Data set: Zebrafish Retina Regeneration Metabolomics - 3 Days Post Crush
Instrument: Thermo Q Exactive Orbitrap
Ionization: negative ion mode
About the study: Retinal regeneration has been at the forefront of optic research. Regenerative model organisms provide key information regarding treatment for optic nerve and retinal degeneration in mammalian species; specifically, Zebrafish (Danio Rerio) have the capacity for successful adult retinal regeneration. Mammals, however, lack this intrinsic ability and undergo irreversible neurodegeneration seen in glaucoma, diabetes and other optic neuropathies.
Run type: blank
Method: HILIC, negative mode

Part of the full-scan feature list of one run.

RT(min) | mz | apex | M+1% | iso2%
10.24 | 69.008 | 4.3e4 | - | -
10.24 | 202.029 | 2.4e4 | - | -
10.24 | 221.082 | 2.1e4 | - | -
10.25 | 147.029 | 5.2e4 | - | -
10.25 | 146.035 | 4.0e4 | - | -
10.25 | 160.943 | 2.2e4 | - | -
10.27 | 237.972 | 7.2e4 | - | -
10.27 | 116.024 | 6.6e4 | - | -
10.27 | 191.984 | 5.6e4 | - | -
10.27 | 481.984 | 3.2e4 | - | -
10.27 | 157.970 | 2.4e4 | - | -
10.29 | 447.903 | 7.5e4 | - | -
10.29 | 125.035 | 4.6e4 | - | -
10.29 | 222.956 | 4.5e4 | - | -
10.29 | 136.862 | 2.5e4 | - | -
10.29 | 136.014 | 2.3e4 | - | -
10.29 | 123.044 | 1.9e4 | - | -
10.30 | 177.968 | 1.1e5 | - | -
10.30 | 217.008 | 2.8e4 | - | -
10.30 | 172.961 | 2.1e4 | - | -
10.32 | 249.953 | 2.7e4 | - | -
10.34 | 316.979 | 2.2e5 | - | -
10.34 | 254.962 | 1.3e5 | - | -
10.34 | 220.960 | 9.8e4 | - | -
10.34 | 236.980 | 5.1e4 | - | -
10.34 | 399.981 | 4.5e4 | - | -
10.34 | 127.049 | 3.3e4 | - | -
10.34 | 446.906 | 3.0e4 | - | -
10.34 | 110.035 | 2.9e4 | - | -
10.34 | 122.043 | 2.7e4 | - | -
10.34 | 260.976 | 2.5e4 | - | -
10.34 | 103.003 | 2.2e4 | - | -
10.34 | 171.027 | 1.9e4 | - | -
10.36 | 123.055 | 6.0e4 | - | -
10.36 | 159.893 | 4.0e4 | - | -
10.36 | 247.171 | 2.5e4 | - | -
10.36 | 294.914 | 2.4e4 | - | -
10.36 | 448.826 | 2.2e4 | - | -
10.36 | 235.968 | 2.1e4 | - | -
10.36 | 166.993 | 2.1e4 | - | -
10.37 | 207.952 | 2.6e4 | - | -
10.37 | 269.213 | 2.5e4 | - | -
10.37 | 152.043 | 2.1e4 | - | -
10.37 | 82.002 | 1.7e4 | - | -
10.39 | 117.045 | 3.2e4 | - | -
10.39 | 138.030 | 2.3e4 | - | -
10.39 | 428.875 | 2.1e4 | - | -
10.41 | 238.969 | 2.1e5 | - | -
10.41 | 370.903 | 7.0e4 | - | -
10.41 | 144.056 | 6.5e4 | - | -
10.41 | 270.899 | 2.0e4 | - | -
10.43 | 315.849 | 2.4e4 | - | -
10.43 | 529.907 | 2.3e4 | - | -
10.44 | 400.978 | 3.5e4 | - | -
10.44 | 480.986 | 2.8e4 | - | -
10.44 | 145.051 | 2.7e4 | - | -
10.46 | 116.982 | 2.7e4 | - | -
10.46 | 235.921 | 2.1e4 | - | -
10.46 | 163.025 | 2.0e4 | - | -
10.48 | 163.039 | 3.4e4 | - | -
10.50 | 160.937 | 6.6e4 | - | -
10.50 | 179.997 | 2.3e4 | - | -
10.50 | 136.015 | 1.9e4 | - | -
10.53 | 318.981 | 3.7e4 | - | -
10.53 | 162.067 | 3.4e4 | - | -
10.55 | 147.029 | 4.8e4 | - | -
10.55 | 146.053 | 3.3e4 | - | -
10.55 | 183.102 | 3.1e4 | - | -
10.55 | 251.149 | 2.6e4 | - | -
10.57 | 510.936 | 2.8e4 | - | -
10.57 | 330.948 | 2.8e4 | - | -
10.57 | 98.043 | 2.7e4 | - | -
10.57 | 198.931 | 2.3e4 | - | -
10.57 | 336.911 | 2.3e4 | - | -
10.58 | 208.098 | 2.3e4 | - | -
10.58 | 96.975 | 2.0e4 | - | -
10.58 | 103.003 | 1.8e4 | - | -
10.60 | 318.975 | 1.0e5 | - | -
10.60 | 257.925 | 2.2e4 | - | -
10.60 | 428.875 | 1.8e4 | - | -
10.62 | 118.040 | 1.8e5 | - | -
10.62 | 119.024 | 1.4e5 | - | -
10.62 | 122.024 | 5.6e4 | - | -
10.62 | 201.113 | 3.2e4 | - | -
10.62 | 164.895 | 3.0e4 | - | -
10.62 | 113.035 | 2.4e4 | - | -
10.62 | 373.898 | 1.9e4 | - | -
10.64 | 140.025 | 5.1e4 | - | -
10.64 | 139.051 | 3.8e4 | - | -
10.64 | 161.893 | 3.2e4 | - | -
10.64 | 163.026 | 2.5e4 | - | -
10.64 | 320.839 | 2.0e4 | - | -
10.65 | 372.898 | 3.8e4 | - | -
10.65 | 134.024 | 2.5e4 | - | -
10.65 | 192.958 | 2.2e4 | - | -
10.65 | 144.074 | 2.0e4 | - | -
10.65 | 163.076 | 1.9e4 | - | -
10.67 | 272.941 | 2.9e4 | - | -
10.67 | 74.032 | 1.9e4 | - | -
10.69 | 124.003 | 3.9e4 | - | -
